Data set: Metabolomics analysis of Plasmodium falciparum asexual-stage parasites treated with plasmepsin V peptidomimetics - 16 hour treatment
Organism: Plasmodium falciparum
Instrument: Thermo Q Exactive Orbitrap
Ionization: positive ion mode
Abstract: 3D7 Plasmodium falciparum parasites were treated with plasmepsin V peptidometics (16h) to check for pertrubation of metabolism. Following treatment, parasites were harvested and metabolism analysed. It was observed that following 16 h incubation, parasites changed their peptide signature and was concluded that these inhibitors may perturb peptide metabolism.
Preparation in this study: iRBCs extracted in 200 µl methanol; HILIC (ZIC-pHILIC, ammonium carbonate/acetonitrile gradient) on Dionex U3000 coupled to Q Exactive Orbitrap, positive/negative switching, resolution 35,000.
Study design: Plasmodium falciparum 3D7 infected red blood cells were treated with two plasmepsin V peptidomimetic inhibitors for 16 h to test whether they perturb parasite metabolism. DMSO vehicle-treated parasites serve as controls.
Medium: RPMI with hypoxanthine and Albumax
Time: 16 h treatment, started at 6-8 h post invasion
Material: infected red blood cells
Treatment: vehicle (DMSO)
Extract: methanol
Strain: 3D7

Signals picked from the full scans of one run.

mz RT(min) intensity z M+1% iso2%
171.005 15.42 7.1e4 - - -
757.633 15.42 6.6e4 - - -
596.676 15.42 5.0e4 - - -
639.701 15.42 4.7e4 - - -
516.698 15.42 4.5e4 - - -
745.612 15.42 4.0e4 - - -
98.984 15.42 3.7e4 - - -
440.787 15.44 9.3e4 - - -
246.917 15.44 7.5e4 - - -
284.872 15.44 4.3e4 - - -
909.565 15.44 4.2e4 - - -
959.544 15.44 3.6e4 - - -
176.859 15.44 3.4e4 - - -
347.085 15.45 5.0e4 - - -
877.565 15.45 4.7e4 - - -
1038.519 15.45 3.6e4 - - -
413.790 15.47 6.7e4 - - -
454.698 15.47 5.2e4 - - -
552.653 15.47 4.2e4 - - -
760.634 15.47 4.1e4 - - -
269.053 15.47 3.7e4 - - -
338.832 15.49 2.9e5 - - -
316.785 15.49 1.5e5 - - -
778.609 15.49 1.1e5 - - -
808.610 15.49 8.1e4 1 62 -
939.566 15.49 5.4e4 - - -
309.129 15.49 4.1e4 - - -
638.700 15.50 3.0e5 - - -
838.612 15.50 1.7e5 - - -
372.752 15.50 6.7e4 - - -
827.586 15.50 6.5e4 1 71 -
978.520 15.50 5.7e4 - - -
696.630 15.50 4.4e4 - - -
916.518 15.50 4.3e4 - - -
212.056 15.50 4.2e4 - - -
380.784 15.50 3.4e4 - - -
340.328 15.52 7.2e4 - - -
340.179 15.52 6.6e4 - - -
212.128 15.52 5.6e4 - - -
453.448 15.52 4.4e4 - - -
227.213 15.52 4.3e4 - - -
453.220 15.52 3.8e4 - - -
790.631 15.52 3.5e4 - - -
177.879 15.54 5.4e4 - - -
607.700 15.54 4.5e4 - - -
558.721 15.54 4.1e4 - - -
880.565 15.54 3.5e4 - - -
227.131 15.54 3.4e4 - - -
138.919 15.55 2.3e5 - - -
576.699 15.55 1.6e5 - - -
187.000 15.55 1.2e5 - - -
540.742 15.55 7.3e4 - - -
759.630 15.55 5.3e4 - - -
626.677 15.55 4.9e4 - - -
177.091 15.55 4.2e4 - - -
977.522 15.55 4.1e4 - - -
682.517 15.55 3.4e4 - - -
217.180 15.55 3.3e4 - - -
676.655 15.57 1.9e5 1 38 -
340.718 15.57 4.1e4 - - -
348.170 15.57 3.8e4 - - -
476.743 15.58 1.8e5 1 13 -
278.829 15.58 1.3e5 - - -
160.181 15.58 7.3e4 - - -
131.034 15.58 7.3e4 - - -
166.071 15.58 7.1e4 - - -
180.871 15.58 6.3e4 - - -
212.074 15.58 5.4e4 - - -
1008.521 15.58 4.2e4 - - -
910.563 15.58 3.7e4 - - -
177.100 15.58 3.6e4 - - -
472.322 15.58 3.5e4 - - -
128.071 15.58 3.4e4 - - -
278.080 15.60 1.8e5 - - -
740.654 15.60 1.2e5 - - -
365.083 15.60 4.3e4 - - -
149.044 15.60 4.2e4 - - -
294.206 15.60 3.4e4 - - -
219.917 15.62 8.0e4 - - -
738.656 15.63 1.8e5 - - -
577.699 15.63 4.9e4 - - -
959.544 15.63 4.6e4 1 45 -
199.169 15.63 4.5e4 - - -
416.741 15.63 4.2e4 - - -
616.653 15.63 3.7e4 - - -
347.166 15.65 1.9e5 - - -
858.588 15.65 6.7e4 - - -
842.606 15.65 4.7e4 - - -
642.696 15.65 4.6e4 - - -
728.632 15.65 4.5e4 - - -
230.247 15.65 4.0e4 - - -
430.125 15.65 3.9e4 - - -
360.238 15.66 1.3e5 - - -
181.961 15.66 1.1e5 - - -
204.006 15.66 9.7e4 - - -
758.632 15.66 7.9e4 - - -
857.589 15.66 5.2e4 - - -
538.744 15.68 1.5e5 - - -
378.214 15.68 1.1e5 - - -
340.829 15.68 1.1e5 - - -
